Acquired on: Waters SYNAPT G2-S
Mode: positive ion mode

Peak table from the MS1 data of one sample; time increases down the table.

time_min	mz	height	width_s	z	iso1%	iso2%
2.84	251.128	5.3e2	20	-	-	-
2.84	298.152	4.0e2	7	-	-	-
2.84	261.149	4.0e2	32	-	-	-
2.84	370.222	3.7e2	14	-	-	-
2.86	213.185	7.4e3	6	1	13	-
2.86	268.155	2.9e3	5	-	-	-
2.86	250.144	2.9e3	4	-	-	-
2.86	135.117	2.2e3	7	-	-	-
2.86	371.206	2.1e3	5	-	-	-
2.86	151.112	1.9e3	4	-	-	-
2.86	133.102	1.9e3	7	-	-	-
2.86	214.086	1.6e3	6	-	-	-
2.86	175.113	1.5e3	4	-	-	-
2.86	193.123	1.4e3	5	-	-	-
2.86	290.137	1.2e3	3	-	-	-
2.86	236.092	1.1e3	5	-	-	-
2.86	147.118	9.8e2	6	-	-	-
2.86	294.181	9.4e2	5	-	-	-
2.86	149.133	9.2e2	7	-	-	-
2.86	279.170	8.6e2	4	-	-	-
2.86	353.196	6.2e2	10	-	-	-
2.86	194.118	5.8e2	8	-	-	-
2.86	463.085	5.4e2	10	-	-	-
2.88	491.118	5.2e3	4	-	-	-
2.88	235.108	4.9e3	6	-	-	-
2.88	349.137	4.7e3	4	-	-	-
2.88	233.128	4.0e3	3	-	-	-
2.88	275.091	3.4e3	4	-	-	-
2.88	134.097	3.2e3	4	-	-	-
2.88	149.060	2.7e3	4	-	-	-
2.88	315.087	2.5e3	4	-	-	-
2.88	331.126	2.4e3	3	-	-	-
2.88	191.118	2.2e3	4	-	-	-
2.88	192.102	1.8e3	4	-	-	-
2.88	249.148	1.5e3	4	-	-	-
2.88	242.139	1.5e3	6	-	-	-
2.88	287.146	1.4e3	5	-	-	-
2.88	121.065	1.3e3	5	-	-	-
2.88	257.081	9.2e2	5	-	-	-
2.88	152.071	7.5e2	6	-	-	-
2.88	233.081	6.6e2	6	-	-	-
2.88	197.118	6.3e2	7	-	-	-
2.88	218.081	5.4e2	4	-	-	-
2.88	413.178	5.0e2	5	-	-	-
2.88	433.180	4.7e2	5	-	-	-
2.88	433.112	4.2e2	6	-	-	-
2.88	189.091	3.6e2	28	-	-	-
2.89	121.101	7.6e3	7	1	10	-
2.89	427.169	5.8e3	6	-	-	-
2.89	195.174	5.5e3	6	-	-	-
2.89	240.159	2.1e3	4	-	-	-
2.89	235.167	1.9e3	5	-	-	-
2.89	447.092	1.5e3	4	-	-	-
2.89	443.134	1.1e3	4	-	-	-
2.89	429.174	5.9e2	5	-	-	-
2.89	137.133	5.8e2	9	-	-	-
2.89	816.376	5.5e2	5	-	-	-
2.89	487.196	5.4e2	6	-	-	-
2.89	285.130	4.8e2	5	-	-	-
2.89	267.120	4.3e2	8	-	-	-
2.89	266.097	3.8e2	4	-	-	-
2.89	219.103	3.7e2	14	-	-	-
2.89	127.039	3.7e2	9	-	-	-
2.91	271.060	8.4e3	5	1	15	-
2.91	387.162	4.0e3	5	-	-	-
2.91	107.086	3.5e3	7	-	-	-
2.91	389.216	3.2e3	7	1	19	-
2.91	185.117	1.4e3	5	-	-	-
2.91	157.122	9.7e2	5	-	-	-
2.91	227.127	9.4e2	4	-	-	-
2.91	473.172	8.4e2	8	-	-	-
2.91	253.143	7.6e2	5	-	-	-
2.91	115.055	6.2e2	4	-	-	-
2.91	526.133	4.1e2	6	-	-	-
2.91	187.112	3.9e2	12	-	-	-
2.91	279.122	3.6e2	8	-	-	-
2.93	471.090	4.9e3	6	-	-	-
2.93	449.107	3.0e3	3	-	-	-
2.93	203.128	1.9e3	8	-	-	-
2.93	255.064	1.2e3	5	-	-	-
2.93	403.132	8.6e2	5	-	-	-
2.93	151.039	7.2e2	6	-	-	-
2.93	227.070	5.6e2	11	-	-	-
2.95	226.144	5.5e3	5	-	-	-
2.95	311.160	1.8e3	5	-	-	-
2.95	325.085	1.7e3	4	-	-	-
2.95	293.150	9.1e2	10	-	-	-
2.95	321.144	6.4e2	8	-	-	-
2.95	180.139	4.3e2	5	-	-	-
2.95	176.071	3.9e2	22	-	-	-
2.95	196.955	3.8e2	13	-	-	-
2.96	412.197	4.4e3	4	1	26	-
2.96	167.107	3.6e3	7	-	-	-
2.96	251.139	9.8e2	9	-	-	-
2.96	207.100	9.6e2	5	-	-	-
2.96	394.196	5.9e2	5	-	-	-
2.96	182.118	5.5e2	9	-	-	-
2.96	345.151	5.2e2	8	-	-	-
2.96	252.162	4.0e2	7	-	-	-
2.99	266.138	6.6e3	6	1	18	-
